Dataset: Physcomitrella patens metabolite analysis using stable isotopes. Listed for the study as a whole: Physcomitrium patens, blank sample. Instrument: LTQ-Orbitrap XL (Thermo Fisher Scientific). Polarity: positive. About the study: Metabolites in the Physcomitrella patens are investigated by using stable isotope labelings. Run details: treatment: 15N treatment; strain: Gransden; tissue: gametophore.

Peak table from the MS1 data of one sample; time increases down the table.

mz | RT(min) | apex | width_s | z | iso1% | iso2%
337.201 | 14.78 | 2.5e5 | 11 | 2 | 33 | -
745.380 | 14.78 | 2.0e5 | 8 | 1 | 32 | -
371.200 | 14.78 | 1.9e5 | 8 | 2 | 36 | -
390.288 | 14.81 | 6.1e5 | 14 | - | - | -
235.136 | 14.81 | 5.6e5 | 8 | - | - | -
175.130 | 14.81 | 4.1e5 | 9 | 2 | 22 | -
174.632 | 14.81 | 2.8e5 | 8 | - | - | -
173.136 | 14.81 | 2.7e5 | 6 | 2 | 18 | -
174.133 | 14.81 | 2.6e5 | 8 | 2 | 14 | -
197.138 | 14.81 | 1.8e5 | 16 | 2 | 28 | -
349.253 | 14.81 | 1.7e5 | 8 | - | - | -
372.695 | 14.81 | 1.6e5 | 8 | - | - | -
197.133 | 14.81 | 1.6e5 | 12 | 2 | 33 | -
567.721 | 14.81 | 1.6e5 | 14 | - | - | -
211.073 | 14.81 | 1.4e5 | 27 | - | - | -
315.147 | 14.83 | 9.1e5 | 8 | 1 | 18 | -
312.155 | 14.83 | 5.2e5 | 8 | 1 | 14 | 33
287.071 | 14.83 | 4.4e5 | 8 | 1 | 15 | -
355.183 | 14.83 | 2.8e5 | 6 | 2 | 29 | -
180.633 | 14.86 | 6.7e5 | 5 | - | - | -
339.129 | 14.88 | 2.1e5 | 9 | - | - | -
301.092 | 14.88 | 1.4e5 | 9 | - | - | -
179.138 | 14.91 | 5.9e5 | 8 | 2 | 22 | -
180.135 | 14.91 | 4.9e5 | 8 | 2 | 18 | -
360.259 | 14.91 | 4.5e5 | 8 | - | - | -
567.219 | 14.91 | 3.0e5 | 16 | 1 | 18 | -
182.130 | 14.91 | 2.5e5 | 8 | - | - | -
357.268 | 14.91 | 2.3e5 | 8 | - | - | -
429.156 | 14.91 | 1.7e5 | 8 | 1 | 18 | -
359.262 | 14.91 | 1.5e5 | 8 | - | - | -
205.623 | 14.94 | 8.4e5 | 17 | - | - | -
457.151 | 14.94 | 7.1e5 | 8 | 1 | 21 | -
204.127 | 14.94 | 6.5e5 | 14 | - | - | -
205.124 | 14.94 | 6.5e5 | 14 | 1 | 5 | 17
206.623 | 14.94 | 5.0e5 | 17 | - | - | -
174.122 | 14.94 | 3.2e5 | 11 | 2 | 27 | -
1133.432 | 14.94 | 1.9e5 | 16 | - | - | -
353.108 | 14.96 | 9.3e5 | 8 | 1 | 14 | -
166.086 | 14.96 | 5.8e5 | 5 | - | - | -
370.134 | 14.96 | 5.4e5 | 8 | - | - | -
173.624 | 14.96 | 1.7e5 | 11 | 2 | 18 | -
277.087 | 14.96 | 1.4e5 | 8 | - | - | -
172.153 | 14.99 | 9.5e5 | 5 | - | - | -
276.108 | 14.99 | 9.2e5 | 19 | 1 | 14 | 16
335.097 | 14.99 | 5.1e5 | 8 | 1 | 16 | -
322.163 | 14.99 | 3.3e5 | 8 | 1 | 11 | -
171.655 | 14.99 | 2.2e5 | 5 | - | - | -
321.166 | 14.99 | 2.2e5 | 8 | 1 | 15 | 18
425.178 | 14.99 | 1.7e5 | 17 | 1 | 14 | -
388.223 | 14.99 | 1.5e5 | 10 | - | - | -
221.115 | 15.02 | 7.3e5 | 16 | 1 | 9 | -
519.184 | 15.02 | 4.5e5 | 8 | 1 | 22 | -
220.118 | 15.02 | 3.5e5 | 16 | - | - | -
433.106 | 15.05 | 5.4e5 | 19 | 1 | 22 | 6
121.078 | 15.07 | 8.9e5 | 11 | - | - | -
312.129 | 15.07 | 5.7e5 | 6 | - | - | -
287.071 | 15.07 | 1.8e5 | 9 | - | - | -
317.207 | 15.10 | 3.9e5 | 8 | - | - | -
636.398 | 15.10 | 3.2e5 | 11 | - | - | -
231.050 | 15.10 | 2.6e5 | 13 | - | - | -
170.149 | 15.10 | 1.5e5 | 15 | - | - | -
460.182 | 15.12 | 8.4e5 | 16 | - | - | -
167.090 | 15.12 | 7.4e5 | 9 | - | - | -
633.407 | 15.12 | 6.7e5 | 8 | - | - | -
319.201 | 15.12 | 5.6e5 | 8 | - | - | -
172.145 | 15.12 | 4.5e5 | 12 | 2 | 12 | -
695.278 | 15.12 | 4.3e5 | 8 | 1 | 34 | -
172.143 | 15.12 | 4.0e5 | 11 | 2 | 13 | -
190.135 | 15.12 | 3.3e5 | 8 | - | - | -
694.281 | 15.12 | 2.6e5 | 8 | - | - | -
172.141 | 15.12 | 2.6e5 | 13 | 2 | 21 | -
310.704 | 15.12 | 1.8e5 | 13 | - | - | -
309.704 | 15.12 | 1.7e5 | 14 | - | - | -
170.166 | 15.12 | 1.7e5 | 8 | - | - | -
170.152 | 15.12 | 1.6e5 | 15 | - | - | -
170.151 | 15.12 | 1.6e5 | 12 | - | - | -
343.327 | 15.12 | 1.5e5 | 16 | - | - | -
467.168 | 15.12 | 1.5e5 | 6 | - | - | -
283.230 | 15.15 | 9.8e5 | 15 | 1 | 15 | -
213.151 | 15.15 | 7.4e5 | 15 | - | - | -
363.234 | 15.15 | 5.4e5 | 8 | - | - | -
252.207 | 15.15 | 4.7e5 | 16 | 1 | 19 | -
280.238 | 15.15 | 3.8e5 | 16 | - | - | -
362.735 | 15.15 | 2.7e5 | 9 | - | - | -
198.232 | 15.15 | 2.3e5 | 9 | - | - | -
361.240 | 15.15 | 2.0e5 | 11 | - | - | -
269.214 | 15.15 | 1.9e5 | 16 | - | - | -
255.235 | 15.15 | 1.5e5 | 16 | - | - | -
547.250 | 15.17 | 9.4e5 | 7 | - | - | -
930.408 | 15.17 | 4.0e5 | 6 | 1 | 91 | -
619.397 | 15.17 | 3.1e5 | 10 | - | - | -
210.160 | 15.17 | 2.8e5 | 16 | - | - | -
253.198 | 15.17 | 2.6e5 | 12 | - | - | -
310.203 | 15.17 | 2.5e5 | 12 | - | - | -
618.400 | 15.17 | 2.1e5 | 14 | - | - | -
282.232 | 15.17 | 2.0e5 | 10 | - | - | -
212.154 | 15.17 | 1.8e5 | 13 | - | - | -
256.201 | 15.17 | 1.8e5 | 12 | - | - | -
281.235 | 15.17 | 1.4e5 | 12 | - | - | -
255.192 | 15.20 | 5.5e5 | 9 | - | - | -
441.187 | 15.20 | 4.5e5 | 9 | - | - | -
254.693 | 15.20 | 3.5e5 | 9 | - | - | -
149.060 | 15.20 | 2.9e5 | 9 | - | - | -
477.210 | 15.20 | 2.3e5 | 9 | - | - | -
541.168 | 15.20 | 2.2e5 | 9 | 1 | 29 | -
283.221 | 15.20 | 1.9e5 | 12 | - | - | -
388.223 | 15.20 | 1.9e5 | 7 | - | - | -
131.049 | 15.20 | 1.7e5 | 6 | - | - | -
387.725 | 15.20 | 1.4e5 | 9 | - | - | -
390.288 | 15.22 | 1.1e6 | 7 | - | - | -
205.623 | 15.22 | 9.8e5 | 9 | - | - | -
433.106 | 15.22 | 6.1e5 | 7 | - | - | -
411.236 | 15.22 | 5.0e5 | 10 | 1 | 30 | -
459.199 | 15.22 | 4.8e5 | 9 | 1 | 20 | -
172.138 | 15.22 | 2.8e5 | 12 | - | - | -
410.239 | 15.22 | 2.5e5 | 9 | - | - | -
578.467 | 15.22 | 2.5e5 | 9 | - | - | -
198.234 | 15.22 | 2.5e5 | 6 | - | - | -
155.120 | 15.22 | 2.4e5 | 13 | - | - | -
333.199 | 15.22 | 2.2e5 | 9 | - | - | -
172.171 | 15.22 | 2.1e5 | 10 | - | - | -
334.694 | 15.22 | 2.0e5 | 6 | - | - | -
407.248 | 15.22 | 1.7e5 | 12 | - | - | -
409.242 | 15.22 | 1.7e5 | 6 | - | - | -
335.192 | 15.22 | 1.6e5 | 9 | - | - | -
172.126 | 15.22 | 1.5e5 | 13 | - | - | -
204.127 | 15.25 | 9.3e5 | 9 | 2 | 19 | -
205.124 | 15.25 | 6.4e5 | 12 | 2 | 29 | -
174.122 | 15.25 | 3.9e5 | 9 | - | - | -
447.199 | 15.25 | 2.7e5 | 7 | - | - | -
172.652 | 15.25 | 2.7e5 | 12 | - | - | -
281.107 | 15.25 | 2.5e5 | 10 | - | - | -
491.262 | 15.25 | 2.2e5 | 15 | 1 | 24 | -
497.179 | 15.25 | 2.2e5 | 7 | - | - | -
686.377 | 15.25 | 1.7e5 | 12 | - | - | -
172.130 | 15.25 | 1.7e5 | 13 | - | - | -
172.177 | 15.25 | 1.7e5 | 13 | - | - | -
172.129 | 15.25 | 1.6e5 | 13 | - | - | -
683.387 | 15.25 | 1.6e5 | 10 | - | - | -
204.626 | 15.27 | 3.3e5 | 9 | 2 | 40 | -
343.692 | 15.27 | 1.8e5 | 10 | - | - | -
319.201 | 15.30 | 6.4e5 | 9 | 2 | 33 | -
317.207 | 15.30 | 2.7e5 | 9 | - | - | -
342.197 | 15.30 | 2.4e5 | 9 | 2 | 34 | -
239.081 | 15.30 | 2.4e5 | 9 | - | - | -
389.100 | 15.30 | 2.3e5 | 10 | - | - | -
318.703 | 15.30 | 1.9e5 | 18 | - | - | -
312.129 | 15.32 | 6.9e5 | 7 | - | - | -
344.191 | 15.32 | 6.6e5 | 9 | 2 | 28 | -
633.407 | 15.32 | 5.4e5 | 9 | 1 | 25 | 41
277.092 | 15.32 | 4.2e5 | 9 | - | - | -
687.374 | 15.32 | 4.1e5 | 13 | 1 | 39 | -
231.050 | 15.32 | 3.9e5 | 9 | - | - | -
607.213 | 15.32 | 3.8e5 | 6 | 1 | 29 | -
237.087 | 15.32 | 2.0e5 | 12 | - | - | -
206.124 | 15.32 | 1.7e5 | 4 | - | - | -
127.039 | 15.32 | 1.6e5 | 9 | - | - | -
311.124 | 15.32 | 1.4e5 | 9 | - | - | -
287.071 | 15.34 | 4.0e5 | 7 | 1 | 12 | -
226.153 | 15.37 | 2.5e5 | 7 | - | - | -
310.150 | 15.37 | 1.6e5 | 6 | - | - | -
408.096 | 15.40 | 9.2e5 | 8 | 1 | 19 | -
317.082 | 15.40 | 1.9e5 | 6 | - | - | -
293.123 | 15.40 | 1.9e5 | 7 | - | - | -
223.660 | 15.40 | 1.9e5 | 8 | - | - | -
359.233 | 15.40 | 1.6e5 | 8 | - | - | -
197.146 | 15.42 | 7.6e5 | 8 | 2 | 28 | -
183.128 | 15.42 | 5.1e5 | 9 | - | - | -
325.186 | 15.42 | 3.8e5 | 11 | - | - | -
379.163 | 15.42 | 1.7e5 | 12 | - | - | -
163.133 | 15.45 | 4.8e5 | 14 | - | - | -
332.249 | 15.45 | 2.5e5 | 11 | - | - | -
578.392 | 15.45 | 1.9e5 | 20 | - | - | -
578.413 | 15.45 | 1.9e5 | 14 | - | - | -
481.181 | 15.45 | 1.7e5 | 15 | - | - | -
619.318 | 15.45 | 1.5e5 | 15 | - | - | -
172.148 | 15.47 | 8.8e5 | 12 | 2 | 17 | -
334.243 | 15.47 | 6.4e5 | 8 | - | - | -
171.153 | 15.47 | 5.3e5 | 9 | - | - | -
188.618 | 15.47 | 3.7e5 | 12 | - | - | -
727.610 | 15.47 | 3.6e5 | 6 | - | - | -
188.635 | 15.47 | 3.6e5 | 15 | - | - | -
172.651 | 15.47 | 3.6e5 | 19 | - | - | -
241.182 | 15.47 | 3.5e5 | 11 | - | - | -
188.626 | 15.47 | 3.4e5 | 15 | - | - | -
188.633 | 15.47 | 3.4e5 | 12 | - | - | -
312.212 | 15.47 | 3.2e5 | 8 | - | - | -
188.639 | 15.47 | 3.0e5 | 15 | - | - | -
188.611 | 15.47 | 3.0e5 | 12 | - | - | -
684.596 | 15.47 | 2.9e5 | 6 | - | - | -
188.650 | 15.47 | 2.5e5 | 14 | - | - | -
578.565 | 15.47 | 2.5e5 | 11 | - | - | -
253.204 | 15.47 | 2.4e5 | 14 | - | - | -
341.299 | 15.47 | 2.1e5 | 12 | - | - | -
578.502 | 15.47 | 2.1e5 | 17 | - | - | -
284.224 | 15.47 | 2.0e5 | 12 | - | - | -
172.416 | 15.47 | 2.0e5 | 9 | - | - | -
188.603 | 15.47 | 1.9e5 | 15 | - | - | -
188.654 | 15.47 | 1.9e5 | 15 | - | - | -
280.229 | 15.47 | 1.7e5 | 15 | - | - | -
